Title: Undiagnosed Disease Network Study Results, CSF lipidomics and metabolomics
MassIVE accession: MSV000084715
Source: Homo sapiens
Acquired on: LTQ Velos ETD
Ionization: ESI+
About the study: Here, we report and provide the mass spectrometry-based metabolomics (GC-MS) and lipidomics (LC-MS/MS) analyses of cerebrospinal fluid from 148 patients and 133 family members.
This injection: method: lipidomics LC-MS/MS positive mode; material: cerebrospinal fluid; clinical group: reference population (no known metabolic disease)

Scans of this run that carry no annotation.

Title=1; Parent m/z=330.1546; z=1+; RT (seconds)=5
m/z, RA %
330.1579, 100
313.2360, 6
312.2295, 7
295.3080, 2
294.1490, 4
285.9187, 2
270.9974, 3
269.9798, 4
269.1505, 1
268.2688, 3
253.0190, 2
244.9534, 4
238.2923, 5
237.2164, 2
211.0677, 3
207.1961, 3
186.1212, 14
145.1110, 3
END

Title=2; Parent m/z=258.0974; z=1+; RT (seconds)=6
m/z, RA %
241.2185, 100
240.0519, 67
230.1631, 24
228.9695, 8
228.1229, 23
220.2472, 13
217.0002, 45
215.9789, 18
215.1305, 24
212.8000, 9
212.1384, 5
200.2025, 8
198.1406, 12
149.0464, 6
106.0130, 21
104.1091, 10
98.1346, 6
71.9915, 6
END

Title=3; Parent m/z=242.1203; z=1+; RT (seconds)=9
m/z, RA %
225.7802, 26
225.1206, 33
223.9854, 100
219.0153, 10
215.1637, 19
213.7877, 9
211.8397, 12
201.0158, 32
200.2027, 32
198.1732, 54
185.9976, 8
182.1268, 62
170.1132, 9
164.0896, 14
156.8556, 8
95.0838, 10
83.0790, 9
80.9893, 23
END

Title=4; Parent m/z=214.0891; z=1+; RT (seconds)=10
m/z, RA %
197.1753, 52
196.2251, 100
191.1949, 6
179.1994, 41
178.1446, 20
170.0592, 44
163.9434, 12
158.0362, 33
155.0920, 21
150.0346, 5
142.1212, 13
125.1312, 16
102.1207, 9
81.0960, 13
END

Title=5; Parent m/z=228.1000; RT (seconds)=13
m/z, RA %
211.1600, 68
210.1057, 93
199.0965, 10
193.1744, 100
192.1225, 9
183.0214, 21
168.1831, 6
164.9697, 17
150.0962, 9
109.1506, 5
88.1018, 8
END

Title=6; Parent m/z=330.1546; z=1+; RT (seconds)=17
m/z, RA %
313.1215, 68
312.1479, 71
295.1611, 15
294.0577, 13
286.0699, 21
272.2408, 24
271.0099, 43
270.1636, 23
258.1203, 17
256.2831, 13
254.0694, 20
244.9114, 25
238.1996, 34
208.9638, 14
207.1633, 40
186.1476, 100
175.2119, 16
145.1215, 28
END

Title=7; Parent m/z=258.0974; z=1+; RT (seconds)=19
m/z, RA %
241.2809, 98
240.2893, 100
234.9285, 14
222.1546, 14
219.8884, 8
217.8795, 10
216.9018, 47
216.1912, 26
200.0150, 46
186.0119, 50
183.2288, 13
172.9287, 40
170.0151, 19
162.1401, 18
125.0777, 17
124.1096, 17
106.9509, 22
100.1118, 9
END

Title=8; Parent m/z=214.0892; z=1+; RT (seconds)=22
m/z, RA %
197.1719, 100
195.2054, 34
172.9427, 21
171.9239, 10
171.1317, 12
158.1249, 58
145.1240, 4
100.0934, 27
99.0927, 14
97.9345, 5
END

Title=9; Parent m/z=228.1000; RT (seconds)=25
m/z, RA %
211.2612, 100
210.1528, 94
200.1201, 16
193.1510, 83
188.0242, 20
187.0938, 12
182.0535, 6
175.1918, 27
170.1043, 30
169.1836, 14
151.0403, 9
142.1776, 24
END

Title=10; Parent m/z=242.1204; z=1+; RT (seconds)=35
m/z, RA %
225.1349, 25
224.2290, 100
212.0056, 6
205.9187, 22
199.9465, 60
197.8727, 25
196.2409, 7
194.0613, 6
183.1718, 24
182.1937, 88
165.1245, 8
160.1902, 9
156.9882, 39
146.0752, 5
138.1090, 7
110.0063, 6
83.0609, 10
81.0000, 48
END

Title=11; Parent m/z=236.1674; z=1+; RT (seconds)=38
m/z, RA %
218.1740, 16
171.1059, 13
159.0227, 8
104.0433, 100
END

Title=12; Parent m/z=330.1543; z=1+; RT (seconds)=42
m/z, RA %
313.0614, 71
312.0930, 62
311.3012, 22
293.9434, 18
288.2665, 12
272.9972, 18
272.1898, 30
270.9768, 19
270.0218, 40
258.0741, 27
245.0041, 46
238.1778, 15
229.0313, 12
211.1617, 13
207.1735, 24
186.0784, 100
145.1179, 31
129.0408, 12
END

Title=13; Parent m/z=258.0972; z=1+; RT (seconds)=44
m/z, RA %
242.9182, 12
241.1779, 100
240.2499, 58
227.1148, 5
226.1612, 20
223.1994, 5
217.0886, 12
216.1255, 11
200.0412, 24
198.9489, 12
198.0168, 31
195.0412, 7
181.1465, 5
173.2057, 9
160.0565, 11
128.0299, 5
106.0328, 11
104.9084, 6
END

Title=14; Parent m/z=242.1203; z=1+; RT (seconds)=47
m/z, RA %
224.9473, 45
224.1919, 100
214.0826, 8
205.9374, 8
201.8787, 6
201.0150, 41
200.0731, 21
199.0844, 10
197.8263, 52
196.0981, 29
183.1832, 17
182.1081, 26
165.1740, 11
144.1858, 12
123.0566, 8
121.1146, 17
105.9418, 7
81.0792, 12
END

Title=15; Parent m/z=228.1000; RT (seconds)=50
m/z, RA %
211.1200, 100
210.1031, 70
200.2180, 14
198.9651, 5
193.1661, 66
192.1219, 6
190.1077, 6
186.0324, 6
183.1067, 4
175.1856, 19
170.1252, 31
169.1412, 13
168.0085, 15
165.0979, 26
158.2056, 10
155.1993, 6
124.1203, 9
115.1146, 6
END

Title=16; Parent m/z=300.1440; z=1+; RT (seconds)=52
m/z, RA %
283.1398, 97
282.1455, 100
265.1582, 22
264.0522, 15
259.1044, 9
258.0412, 10
256.2007, 14
254.2849, 14
242.0383, 11
240.9836, 68
240.1407, 28
214.9372, 24
210.2466, 9
197.0813, 9
186.9678, 11
168.0603, 13
167.0979, 9
111.1069, 11
END

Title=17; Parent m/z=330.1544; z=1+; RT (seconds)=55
m/z, RA %
328.3955, 16
313.1382, 38
312.0080, 46
294.9939, 15
293.9282, 26
286.9467, 11
272.0075, 23
270.8749, 18
269.8925, 35
258.0772, 12
256.1307, 20
255.1497, 12
253.0732, 12
244.9852, 19
211.1021, 15
207.1658, 30
186.0887, 100
145.0456, 19
END

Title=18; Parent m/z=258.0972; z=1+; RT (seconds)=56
m/z, RA %
241.0749, 100
239.9226, 74
223.0097, 16
222.0514, 19
220.2506, 11
217.0405, 18
216.0082, 17
212.1792, 8
204.9802, 9
201.0558, 9
199.0000, 8
197.9836, 25
185.9786, 17
172.1158, 8
141.0339, 15
140.1198, 8
113.0999, 10
99.9286, 12
END

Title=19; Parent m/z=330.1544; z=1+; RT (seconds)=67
m/z, RA %
330.1583, 100
313.2195, 8
312.2279, 11
294.0745, 3
272.0013, 3
270.9806, 2
269.9524, 3
267.2567, 2
258.2049, 2
255.1982, 3
245.1281, 2
238.2958, 3
211.0855, 2
207.1461, 4
187.0071, 3
186.1095, 8
175.1180, 2
145.1849, 7
END

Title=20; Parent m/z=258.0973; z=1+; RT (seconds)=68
m/z, RA %
241.1069, 100
240.1511, 41
223.0987, 23
220.0016, 9
216.9284, 16
216.2483, 12
214.0746, 9
212.1039, 6
199.9795, 9
199.0576, 9
198.0330, 13
186.0641, 12
155.1933, 16
150.1008, 16
148.1101, 12
144.0388, 12
134.0840, 16
95.1107, 15
END

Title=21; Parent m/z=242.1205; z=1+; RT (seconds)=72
m/z, RA %
225.2657, 57
224.1945, 100
222.2234, 6
219.2191, 7
207.1446, 8
201.0244, 5
200.1213, 10
199.1839, 6
198.1329, 18
187.1217, 6
183.1304, 4
182.1601, 79
157.1317, 12
144.1285, 9
136.0316, 5
81.0884, 46
END

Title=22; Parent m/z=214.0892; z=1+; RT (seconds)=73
m/z, RA %
196.2188, 100
191.0758, 6
179.1418, 17
173.0469, 27
172.2065, 37
171.0326, 9
161.0622, 8
158.0646, 13
156.9434, 8
156.1139, 5
151.0739, 33
140.1451, 30
139.0410, 17
135.1656, 8
128.1667, 6
111.1473, 7
86.0972, 9
82.1064, 6
END

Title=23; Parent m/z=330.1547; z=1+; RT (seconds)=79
m/z, RA %
313.2531, 67
312.2991, 50
295.1136, 12
294.1044, 29
271.8427, 20
270.8444, 20
270.0575, 45
261.0605, 19
258.1271, 37
251.8319, 20
247.9149, 20
244.7374, 56
240.9521, 12
238.1396, 12
207.0712, 25
187.0187, 15
186.0046, 100
145.0855, 33
END

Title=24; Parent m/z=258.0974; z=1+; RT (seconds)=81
m/z, RA %
241.2217, 68
240.1369, 100
216.9806, 16
215.8777, 30
214.9783, 7
214.1551, 14
201.1548, 42
199.9780, 26
199.1732, 11
198.1815, 16
190.1930, 6
183.1492, 18
155.0363, 5
80.9768, 6
END

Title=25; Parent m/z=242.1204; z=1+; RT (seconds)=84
m/z, RA %
224.0527, 78
222.2022, 8
214.0979, 19
201.0149, 16
200.1444, 63
196.8931, 14
196.0512, 21
193.9909, 6
183.1334, 10
182.1135, 100
180.8769, 26
169.9276, 6
169.0110, 19
160.1895, 5
140.1853, 8
128.9016, 18
82.9673, 6
81.0268, 63
END

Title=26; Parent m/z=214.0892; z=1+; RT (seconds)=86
m/z, RA %
197.2009, 100
196.1693, 42
195.1634, 17
178.1929, 24
173.0878, 39
172.2098, 22
157.1478, 27
156.0840, 8
155.0404, 6
154.1528, 56
142.1183, 4
136.0952, 8
129.9583, 29
126.0191, 9
123.0909, 26
80.8717, 24
END

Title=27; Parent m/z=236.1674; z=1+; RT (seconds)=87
m/z, RA %
218.0811, 22
171.1221, 12
159.1450, 9
104.0748, 100
END

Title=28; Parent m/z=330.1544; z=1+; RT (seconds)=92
m/z, RA %
313.2141, 53
312.1472, 67
311.2493, 11
295.0886, 24
272.2757, 52
271.2970, 24
258.1292, 23
257.2760, 9
255.2882, 10
254.2119, 15
244.9421, 45
207.2279, 15
189.9537, 12
186.8636, 15
186.0177, 100
168.9536, 11
145.1301, 14
135.1278, 12
END

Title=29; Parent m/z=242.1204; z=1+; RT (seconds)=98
m/z, RA %
225.0122, 63
224.2144, 100
215.2221, 5
214.2294, 14
207.2556, 14
200.8860, 18
200.1181, 8
197.8970, 16
196.1335, 47
183.1004, 9
182.0562, 28
180.8389, 5
156.9126, 18
133.1778, 8
128.1400, 12
109.9464, 26
106.0105, 8
81.0301, 67
END

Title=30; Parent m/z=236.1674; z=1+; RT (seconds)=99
m/z, RA %
218.2047, 20
171.1456, 15
159.0992, 6
104.0802, 100
END

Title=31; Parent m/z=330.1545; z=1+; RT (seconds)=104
m/z, RA %
313.1802, 55
312.3176, 67
295.1913, 18
294.0380, 34
272.2453, 39
270.9431, 38
269.9028, 67
268.1694, 16
267.1273, 23
258.2434, 22
245.0350, 32
211.0994, 27
187.2227, 15
186.1434, 100
160.1283, 17
149.0513, 15
145.1793, 60
129.0184, 17
END

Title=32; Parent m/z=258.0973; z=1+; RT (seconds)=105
m/z, RA %
241.1174, 100
240.2118, 82
230.2708, 15
228.8041, 9
217.0163, 8
216.0063, 17
214.0630, 6
212.8622, 21
212.0213, 12
202.1993, 45
198.9595, 12
198.1916, 30
184.1079, 16
179.1656, 9
172.1140, 9
168.9717, 6
95.0504, 21
58.0896, 5
END

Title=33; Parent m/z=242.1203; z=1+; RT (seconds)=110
m/z, RA %
237.0694, 8
225.0872, 53
224.1252, 100
206.1983, 16
200.1587, 53
198.0517, 68
197.2290, 39
196.0089, 33
186.2221, 25
183.1289, 33
181.9755, 58
164.8703, 19
161.1727, 12
157.0926, 10
133.0207, 24
129.9025, 7
125.0985, 30
81.0206, 38
END

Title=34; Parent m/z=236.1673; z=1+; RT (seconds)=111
m/z, RA %
218.1650, 14
171.1899, 13
159.0947, 7
104.0543, 100
END

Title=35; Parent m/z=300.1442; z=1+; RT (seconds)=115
m/z, RA %
287.0087, 8
283.1540, 100
282.0161, 56
264.0764, 9
258.9683, 28
258.0293, 8
255.9729, 9
254.2540, 10
241.1509, 31
239.0279, 11
225.1482, 13
224.1497, 9
214.9789, 16
208.1254, 9
194.1843, 11
168.1514, 12
165.1132, 8
82.1121, 17
END

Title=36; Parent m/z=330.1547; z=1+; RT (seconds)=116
m/z, RA %
330.1556, 100
313.0626, 7
312.1831, 7
293.9775, 2
288.9459, 2
286.0774, 2
274.2024, 2
271.9182, 6
270.9712, 3
270.0875, 4
265.1385, 2
245.0735, 8
242.3021, 2
207.1768, 2
187.1773, 1
186.1294, 10
168.9557, 2
145.1722, 4
END

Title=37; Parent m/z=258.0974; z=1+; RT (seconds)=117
m/z, RA %
241.9926, 8
241.1985, 100
240.0205, 75
229.0049, 9
223.1951, 11
216.9753, 20
215.1145, 9
201.1092, 13
200.1658, 16
198.0221, 10
195.1444, 14
190.1098, 10
178.0855, 19
136.9436, 15
125.0845, 7
119.1001, 8
111.0265, 7
90.0966, 9
END

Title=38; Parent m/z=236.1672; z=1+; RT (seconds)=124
m/z, RA %
218.1236, 22
171.1712, 15
159.1877, 7
104.0602, 100
END

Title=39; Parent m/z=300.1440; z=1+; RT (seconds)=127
m/z, RA %
283.1978, 100
282.1458, 73
265.0926, 17
261.8651, 5
259.0240, 22
254.2289, 7
242.2101, 14
241.0145, 23
232.0902, 10
228.1817, 7
225.2789, 9
222.1671, 6
219.0888, 9
197.9890, 8
197.2108, 5
184.1713, 7
181.0243, 14
133.0936, 5
END

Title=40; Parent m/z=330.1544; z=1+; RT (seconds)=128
m/z, RA %
313.2395, 85
312.1203, 100
311.1658, 13
302.3397, 11
289.0171, 19
284.9514, 20
272.1187, 15
270.9258, 18
269.9442, 40
256.2632, 14
254.1671, 12
253.0636, 11
252.2177, 13
238.1955, 25
216.8746, 10
187.1324, 14
186.0845, 87
145.1407, 14
END

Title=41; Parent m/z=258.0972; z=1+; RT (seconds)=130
m/z, RA %
247.0832, 19
241.2040, 100
230.2917, 27
228.2097, 6
223.2707, 14
221.9817, 8
216.9351, 6
215.2425, 14
199.9123, 11
199.2057, 10
197.9175, 9
197.1053, 12
185.1377, 9
184.1847, 16
156.1536, 12
132.0403, 10
122.1016, 9
104.1317, 15
END

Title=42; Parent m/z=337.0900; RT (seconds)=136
m/z, RA %
320.1233, 15
319.2077, 100
318.1649, 11
305.2448, 31
302.1131, 6
301.2617, 12
294.1707, 21
293.0884, 28
292.2528, 7
291.1891, 19
279.1587, 7
277.1071, 24
273.2736, 8
263.1964, 8
253.3003, 5
249.2356, 5
224.1026, 7
172.0828, 22
END

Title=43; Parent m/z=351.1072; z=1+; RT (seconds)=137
m/z, RA %
333.2309, 58
331.3649, 26
323.3079, 8
305.3087, 10
304.3470, 20
303.3529, 11
292.9642, 34
265.1828, 7
219.2630, 16
218.1711, 39
212.1217, 7
211.2282, 52
210.1956, 100
172.2055, 10
171.1792, 36
164.2127, 10
163.0502, 11
144.1792, 7
END

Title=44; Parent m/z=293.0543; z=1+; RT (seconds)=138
m/z, RA %
275.0480, 57
261.0331, 100
243.0275, 15
215.0624, 98
197.0760, 40
END

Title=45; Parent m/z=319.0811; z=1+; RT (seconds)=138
m/z, RA %
273.1777, 14
272.1725, 26
271.1690, 13
255.0190, 7
222.2300, 8
163.1161, 29
159.9426, 10
122.8513, 9
110.0646, 100
END

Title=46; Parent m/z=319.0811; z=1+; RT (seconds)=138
m/z, RA %
302.1346, 26
301.1614, 100
300.1479, 96
299.2122, 46
291.0758, 17
287.1859, 11
283.1560, 12
276.1507, 13
275.2852, 10
273.2980, 20
272.1775, 54
271.2308, 40
259.2975, 11
222.2087, 9
177.1642, 19
164.0257, 10
163.1594, 21
133.1415, 22
END

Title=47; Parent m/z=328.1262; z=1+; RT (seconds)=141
m/z, RA %
319.2721, 11
311.1068, 100
310.2180, 47
296.1321, 10
293.0970, 21
285.2161, 10
284.1844, 17
283.1276, 23
246.2028, 9
240.1606, 22
222.1626, 28
221.2176, 12
178.1602, 34
177.2150, 30
134.1533, 45
133.0247, 87
114.0790, 42
89.0851, 27
END

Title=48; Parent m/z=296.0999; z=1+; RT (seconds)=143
m/z, RA %
279.1452, 94
278.1086, 44
264.0451, 30
250.2973, 8
243.2079, 6
236.1855, 4
232.2102, 6
221.2386, 7
218.1949, 4
198.2289, 5
191.2417, 4
150.0470, 100
133.1278, 6
114.1132, 20
END

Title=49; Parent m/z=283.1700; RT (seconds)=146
m/z, RA %
265.0972, 12
239.0883, 14
221.0694, 11
195.0727, 18
177.0860, 100
166.0683, 6
133.0334, 98
89.0495, 60
END

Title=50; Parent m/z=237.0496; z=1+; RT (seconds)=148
m/z, RA %
219.2069, 7
205.0430, 100
177.1673, 6
161.9917, 7
127.1498, 6
118.9889, 19
END

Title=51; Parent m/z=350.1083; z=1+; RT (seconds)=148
m/z, RA %
332.3738, 6
331.3286, 4
236.9996, 100
210.0997, 14
136.0800, 17
END

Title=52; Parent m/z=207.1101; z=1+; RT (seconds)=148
m/z, RA %
190.1761, 9
189.1961, 100
175.1984, 47
172.0698, 10
163.1440, 30
161.0515, 9
151.0224, 20
147.1732, 72
145.0431, 7
143.1036, 6
133.1291, 47
132.0003, 9
131.1036, 64
121.1232, 68
107.0583, 16
END

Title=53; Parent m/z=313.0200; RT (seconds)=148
m/z, RA %
295.2518, 48
281.1698, 32
280.1748, 20
270.3263, 20
269.0587, 35
253.0739, 36
251.1352, 36
239.2716, 44
238.0723, 78
237.2326, 75
231.1154, 100
207.1120, 36
195.1427, 32
189.0815, 18
181.2073, 45
180.2269, 21
133.0365, 40
89.1264, 26
END

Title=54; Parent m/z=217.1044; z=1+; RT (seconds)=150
m/z, RA %
199.9233, 12
185.1933, 18
175.1550, 37
173.2181, 100
167.1524, 16
156.9897, 14
155.1707, 12
153.1675, 28
144.9733, 31
127.0436, 14
125.1217, 23
121.0477, 53
120.0858, 17
119.0970, 9
102.1035, 16
101.0966, 10
85.0465, 14
84.0136, 19
END

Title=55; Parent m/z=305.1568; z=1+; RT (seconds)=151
m/z, RA %
287.0223, 15
273.1101, 68
245.1912, 10
243.0443, 9
241.2484, 6
226.9659, 100
223.1290, 5
209.0773, 9
195.0218, 4
173.1010, 26
172.2030, 9
166.1075, 6
150.0403, 4
141.0623, 14
END

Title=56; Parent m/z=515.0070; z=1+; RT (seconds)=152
m/z, RA %
268.9981, 49
186.9951, 100
104.9919, 33
END

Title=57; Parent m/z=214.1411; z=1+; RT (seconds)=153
m/z, RA %
197.2191, 20
196.1142, 86
195.1949, 66
186.1921, 22
184.1850, 8
172.1029, 8
171.0952, 8
170.2217, 5
168.1813, 28
158.1371, 34
153.1214, 28
150.1960, 100
144.9238, 4
138.9843, 10
133.1298, 11
114.0647, 8
109.9929, 9
END

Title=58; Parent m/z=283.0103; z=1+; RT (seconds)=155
m/z, RA %
265.2010, 28
251.1249, 5
239.0876, 14
223.1367, 15
221.2607, 8
218.9662, 8
195.1685, 18
177.0647, 100
133.0562, 95
89.0093, 62
END

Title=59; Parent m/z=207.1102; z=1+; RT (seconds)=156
m/z, RA %
190.2180, 11
189.0753, 100
188.1385, 9
179.2171, 25
164.1337, 40
161.1419, 27
152.8906, 4
151.1772, 24
148.1537, 6
121.1190, 16
117.1509, 26
END

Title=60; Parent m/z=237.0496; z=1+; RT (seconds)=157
m/z, RA %
220.1739, 5
219.1048, 25
209.2029, 5
204.9953, 100
177.1734, 6
162.1006, 14
141.0547, 7
119.0933, 19
108.0787, 11
104.0347, 9
END

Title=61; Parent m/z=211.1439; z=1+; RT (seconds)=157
m/z, RA %
194.1373, 44
193.1207, 93
192.1687, 62
191.1843, 18
183.0916, 100
181.0744, 12
180.1664, 5
175.1550, 8
166.2011, 13
161.0956, 7
155.1519, 13
152.8894, 4
147.1796, 6
136.1171, 47
125.1596, 5
109.1136, 4
99.0994, 5
83.0799, 10
END

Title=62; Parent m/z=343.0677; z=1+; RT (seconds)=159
m/z, RA %
325.1155, 7
311.0319, 83
310.3134, 5
301.0132, 14
268.1329, 20
261.0596, 8
255.1168, 6
241.1876, 5
211.1007, 5
198.0185, 100
197.0516, 8
138.0743, 14
END

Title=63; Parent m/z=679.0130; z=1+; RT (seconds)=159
m/z, RA %
268.9981, 100
186.9952, 47
104.9919, 11
END

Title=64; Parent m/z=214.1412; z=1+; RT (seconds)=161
m/z, RA %
196.2234, 49
186.2059, 17
185.2285, 70
168.0340, 57
150.1293, 100
113.0125, 6
END

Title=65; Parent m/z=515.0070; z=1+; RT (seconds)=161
m/z, RA %
268.9982, 48
186.9952, 100
104.9920, 34
END

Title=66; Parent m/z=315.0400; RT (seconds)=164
m/z, RA %
297.2383, 25
282.9739, 100
257.1668, 6
255.1783, 10
233.1059, 19
219.0118, 5
213.1130, 8
199.0212, 5
197.1415, 9
187.0811, 5
170.0735, 23
169.1083, 19
156.0717, 10
155.1207, 10
154.0259, 7
137.9341, 10
124.0860, 7
104.9645, 34
END

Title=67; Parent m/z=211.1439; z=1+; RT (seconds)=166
m/z, RA %
194.2165, 37
193.0760, 94
192.1598, 52
191.0992, 11
183.1954, 100
179.1470, 10
178.1714, 9
166.1118, 18
165.1804, 7
161.0396, 10
151.1728, 8
147.1631, 9
136.0325, 28
125.1410, 9
123.0226, 6
86.1054, 83
83.1200, 12
70.0302, 39
END

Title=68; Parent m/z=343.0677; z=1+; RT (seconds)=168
m/z, RA %
325.2519, 6
311.0312, 100
268.2450, 9
261.0961, 9
240.8888, 6
211.1337, 5
198.0566, 83
197.1483, 8
138.0182, 12
END

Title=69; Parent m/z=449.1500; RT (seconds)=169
m/z, RA %
449.1474, 17
393.0861, 100
337.0235, 33
260.9924, 5
END

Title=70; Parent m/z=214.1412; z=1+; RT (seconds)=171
m/z, RA %
197.1594, 33
183.0182, 16
182.1980, 63
169.1481, 100
157.9979, 24
156.8261, 18
155.9348, 24
155.0744, 6
142.9405, 14
120.0419, 8
107.9356, 12
81.0120, 7
END

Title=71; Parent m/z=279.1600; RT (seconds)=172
m/z, RA %
211.1127, 6
174.1488, 17
149.0232, 18
146.0634, 100
END

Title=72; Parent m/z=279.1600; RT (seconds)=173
m/z, RA %
261.1680, 12
205.0374, 100
174.1556, 19
149.0438, 22
146.0584, 88
END

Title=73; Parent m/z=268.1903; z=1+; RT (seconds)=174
m/z, RA %
250.1253, 81
237.2059, 5
226.0993, 50
222.2290, 4
218.2024, 62
208.0195, 5
194.0665, 21
191.1913, 100
177.0624, 19
176.1146, 27
170.1266, 15
158.8661, 11
132.9464, 6
129.1099, 5
END

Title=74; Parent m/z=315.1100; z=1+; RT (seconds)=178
m/z, RA %
298.2439, 15
297.3080, 100
287.1267, 10
283.0347, 72
279.3169, 12
273.0981, 16
272.2693, 10
269.2110, 23
255.1724, 40
245.1847, 8
244.2535, 17
229.1690, 13
226.2246, 16
217.1756, 13
209.1772, 18
152.1484, 8
139.0414, 9
133.0916, 11
END
